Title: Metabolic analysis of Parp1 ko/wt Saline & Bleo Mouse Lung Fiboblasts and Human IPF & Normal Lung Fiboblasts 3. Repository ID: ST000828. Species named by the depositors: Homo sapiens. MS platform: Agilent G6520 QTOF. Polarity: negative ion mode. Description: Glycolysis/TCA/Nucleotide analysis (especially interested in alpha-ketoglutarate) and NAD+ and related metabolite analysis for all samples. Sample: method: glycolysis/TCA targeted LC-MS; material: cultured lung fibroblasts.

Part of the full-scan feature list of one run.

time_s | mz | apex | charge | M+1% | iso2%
9 | 286.106 | 6.1e2 | - | - | -
9 | 999.005 | 5.7e2 | - | - | -
13 | 150.935 | 9.4e2 | - | - | -
13 | 299.000 | 8.9e2 | - | - | -
13 | 340.997 | 6.0e2 | - | - | -
14 | 1007.991 | 1.1e3 | - | - | -
16 | 357.932 | 8.9e2 | - | - | -
16 | 340.990 | 7.0e2 | - | - | -
17 | 417.076 | 8.1e2 | - | - | -
18 | 469.942 | 7.8e2 | - | - | -
19 | 347.008 | 6.6e2 | - | - | -
20 | 152.932 | 1.1e3 | - | - | -
20 | 271.088 | 6.9e2 | - | - | -
21 | 593.977 | 1.1e3 | - | - | -
21 | 305.251 | 8.1e2 | - | - | -
22 | 121.033 | 1.1e3 | - | - | -
22 | 129.089 | 5.8e2 | - | - | -
23 | 897.018 | 1.1e3 | - | - | -
23 | 177.041 | 6.4e2 | - | - | -
24 | 181.005 | 6.1e2 | - | - | -
25 | 242.177 | 6.9e2 | - | - | -
26 | 177.036 | 8.7e2 | - | - | -
28 | 199.168 | 7.5e2 | - | - | -
29 | 281.249 | 1.1e3 | - | - | -
29 | 253.218 | 1.1e3 | - | - | -
29 | 312.913 | 5.7e2 | - | - | -
30 | 210.929 | 1.1e3 | - | - | -
30 | 269.248 | 9.2e2 | - | - | -
31 | 305.246 | 7.1e2 | - | - | -
32 | 435.085 | 1.0e3 | - | - | -
33 | 248.040 | 1.0e3 | - | - | -
33 | 242.176 | 7.4e2 | - | - | -
34 | 176.986 | 1.2e3 | - | - | -
35 | 146.024 | 5.7e2 | - | - | -
36 | 194.904 | 1.2e3 | - | - | -
36 | 271.085 | 6.0e2 | - | - | -
37 | 258.919 | 1.6e3 | - | - | -
37 | 253.215 | 1.1e3 | - | - | -
37 | 429.005 | 6.6e2 | - | - | -
38 | 129.090 | 8.9e2 | - | - | -
38 | 1031.024 | 7.3e2 | - | - | -
38 | 303.233 | 7.3e2 | - | - | -
39 | 725.503 | 6.3e2 | - | - | -
39 | 225.080 | 5.6e2 | - | - | -
40 | 311.168 | 8.9e2 | - | - | -
41 | 435.079 | 1.1e3 | 1 | 34 | -
41 | 265.145 | 5.8e2 | - | - | -
41 | 340.991 | 5.7e2 | - | - | -
43 | 1008.003 | 1.1e3 | - | - | -
43 | 796.014 | 8.1e2 | - | - | -
43 | 250.038 | 5.8e2 | - | - | -
43 | 387.011 | 5.8e2 | - | - | -
44 | 312.906 | 5.9e2 | - | - | -
44 | 262.062 | 5.7e2 | - | - | -
45 | 269.246 | 9.9e2 | - | - | -
45 | 263.048 | 9.6e2 | - | - | -
45 | 299.000 | 8.0e2 | - | - | -
46 | 481.959 | 6.5e2 | - | - | -
46 | 187.096 | 6.1e2 | - | - | -
47 | 232.923 | 8.0e2 | - | - | -
47 | 345.085 | 6.3e2 | - | - | -
48 | 235.179 | 1.1e3 | - | - | -
48 | 118.968 | 6.6e2 | - | - | -
48 | 999.005 | 6.5e2 | - | - | -
49 | 263.053 | 1.1e3 | - | - | -
49 | 209.067 | 7.0e2 | - | - | -
50 | 199.170 | 7.4e2 | - | - | -
51 | 281.249 | 1.6e3 | - | - | -
51 | 935.965 | 8.2e2 | - | - | -
51 | 223.022 | 7.5e2 | - | - | -
51 | 151.051 | 7.2e2 | - | - | -
51 | 269.244 | 7.1e2 | - | - | -
51 | 481.965 | 6.4e2 | - | - | -
52 | 311.166 | 8.6e2 | - | - | -
52 | 262.060 | 7.3e2 | - | - | -
53 | 828.982 | 8.1e2 | - | - | -
54 | 1036.065 | 6.8e2 | - | - | -
54 | 449.095 | 6.8e2 | - | - | -
56 | 305.018 | 1.2e3 | - | - | -
56 | 171.099 | 7.1e2 | - | - | -
56 | 142.020 | 5.9e2 | - | - | -
56 | 756.981 | 5.9e2 | - | - | -
57 | 209.072 | 5.7e2 | - | - | -
58 | 176.989 | 1.0e3 | - | - | -
58 | 330.917 | 9.4e2 | - | - | -
59 | 136.892 | 1.1e3 | - | - | -
59 | 469.940 | 5.8e2 | - | - | -
59 | 271.155 | 5.6e2 | - | - | -
60 | 151.050 | 8.5e2 | - | - | -
61 | 347.087 | 5.7e2 | - | - | -
62 | 417.072 | 9.7e2 | - | - | -
63 | 279.228 | 6.3e2 | - | - | -
64 | 129.091 | 1.0e3 | - | - | -
64 | 828.991 | 7.6e2 | - | - | -
65 | 227.199 | 1.3e3 | - | - | -
65 | 435.082 | 1.0e3 | - | - | -
66 | 241.217 | 1.6e3 | - | - | -
66 | 171.101 | 8.7e2 | - | - | -
67 | 210.931 | 9.2e2 | - | - | -
69 | 984.995 | 5.7e2 | - | - | -
70 | 305.247 | 6.6e2 | - | - | -
70 | 994.026 | 6.3e2 | - | - | -
71 | 262.061 | 6.1e2 | - | - | -
72 | 121.032 | 1.3e3 | - | - | -
72 | 316.063 | 6.8e2 | - | - | -
72 | 279.232 | 6.1e2 | - | - | -
73 | 248.044 | 1.4e3 | - | - | -
73 | 232.925 | 8.0e2 | - | - | -
73 | 250.034 | 6.3e2 | - | - | -
74 | 724.489 | 6.0e2 | - | - | -
75 | 193.055 | 1.5e3 | - | - | -
75 | 253.217 | 1.3e3 | - | - | -
76 | 298.998 | 8.4e2 | - | - | -
77 | 1008.000 | 1.2e3 | 1 | 32 | -
77 | 176.987 | 1.1e3 | - | - | -
77 | 311.168 | 9.7e2 | - | - | -
77 | 347.013 | 9.1e2 | - | - | -
77 | 340.991 | 6.5e2 | - | - | -
77 | 1080.007 | 6.4e2 | - | - | -
77 | 858.982 | 5.9e2 | - | - | -
77 | 724.480 | 5.6e2 | - | - | -
81 | 299.000 | 7.6e2 | - | - | -
81 | 177.041 | 6.3e2 | - | - | -
81 | 242.174 | 6.1e2 | - | - | -
81 | 187.096 | 5.9e2 | - | - | -
82 | 209.065 | 6.8e2 | - | - | -
83 | 194.907 | 7.5e2 | - | - | -
83 | 469.947 | 5.9e2 | - | - | -
86 | 176.989 | 1.4e3 | - | - | -
86 | 897.017 | 1.1e3 | - | - | -
86 | 796.021 | 1.1e3 | - | - | -
86 | 417.073 | 9.6e2 | - | - | -
86 | 593.976 | 9.5e2 | - | - | -
86 | 828.989 | 9.0e2 | - | - | -
86 | 262.064 | 7.7e2 | - | - | -
86 | 305.248 | 7.3e2 | - | - | -
86 | 303.230 | 6.7e2 | - | - | -
87 | 116.073 | 6.3e2 | - | - | -
87 | 211.063 | 6.2e2 | - | - | -
88 | 174.990 | 8.5e2 | - | - | -
90 | 138.020 | 6.0e2 | - | - | -
91 | 271.083 | 8.2e2 | - | - | -
93 | 305.016 | 9.1e2 | - | - | -
93 | 725.517 | 5.7e2 | - | - | -
94 | 258.920 | 1.3e3 | - | - | -
94 | 250.038 | 7.3e2 | - | - | -
95 | 209.070 | 6.5e2 | - | - | -
95 | 316.064 | 6.4e2 | - | - | -
97 | 263.052 | 1.4e3 | - | - | -
97 | 449.097 | 5.7e2 | - | - | -
98 | 210.932 | 1.2e3 | - | - | -
98 | 298.998 | 9.8e2 | - | - | -
99 | 151.052 | 7.8e2 | - | - | -
99 | 858.976 | 6.1e2 | - | - | -
99 | 481.959 | 5.6e2 | - | - | -
100 | 253.215 | 1.1e3 | - | - | -
100 | 935.968 | 1.0e3 | - | - | -
100 | 357.929 | 8.1e2 | - | - | -
100 | 785.978 | 8.0e2 | - | - | -
100 | 311.163 | 6.6e2 | - | - | -
100 | 1010.016 | 5.7e2 | - | - | -
101 | 671.268 | 8.5e2 | - | - | -
101 | 968.998 | 8.4e2 | - | - | -
101 | 469.942 | 7.0e2 | - | - | -
101 | 113.020 | 6.0e2 | - | - | -
101 | 262.064 | 5.9e2 | - | - | -
102 | 235.180 | 1.2e3 | - | - | -
102 | 695.317 | 8.0e2 | 1 | 59 | -
102 | 136.934 | 6.0e2 | - | - | -
103 | 570.464 | 1.1e3 | - | - | -
103 | 239.057 | 1.1e3 | - | - | -
104 | 165.041 | 8.6e2 | - | - | -
104 | 313.077 | 7.3e2 | - | - | -
105 | 208.070 | 1.4e3 | - | - | -
105 | 239.157 | 1.1e3 | - | - | -
105 | 205.159 | 7.4e2 | - | - | -
106 | 177.038 | 9.8e2 | - | - | -
106 | 269.247 | 8.2e2 | - | - | -
106 | 1034.989 | 7.1e2 | - | - | -
106 | 225.077 | 6.3e2 | - | - | -
107 | 305.021 | 1.2e3 | - | - | -
107 | 999.017 | 7.8e2 | - | - | -
109 | 388.130 | 6.1e2 | - | - | -
110 | 136.891 | 1.4e3 | - | - | -
110 | 116.072 | 6.6e2 | - | - | -
110 | 199.805 | 5.9e2 | - | - | -
110 | 989.011 | 5.7e2 | - | - | -
111 | 274.051 | 1.4e3 | - | - | -
111 | 345.088 | 1.1e3 | - | - | -
111 | 177.041 | 8.4e2 | - | - | -
111 | 232.921 | 8.3e2 | - | - | -
111 | 271.084 | 7.8e2 | - | - | -
111 | 135.892 | 7.3e2 | - | - | -
111 | 530.296 | 6.9e2 | - | - | -
112 | 325.018 | 1.0e3 | - | - | -
112 | 339.025 | 5.9e2 | - | - | -
113 | 210.929 | 1.2e3 | - | - | -
113 | 195.808 | 9.3e2 | - | - | -
113 | 470.253 | 6.5e2 | - | - | -
114 | 197.809 | 9.7e2 | - | - | -
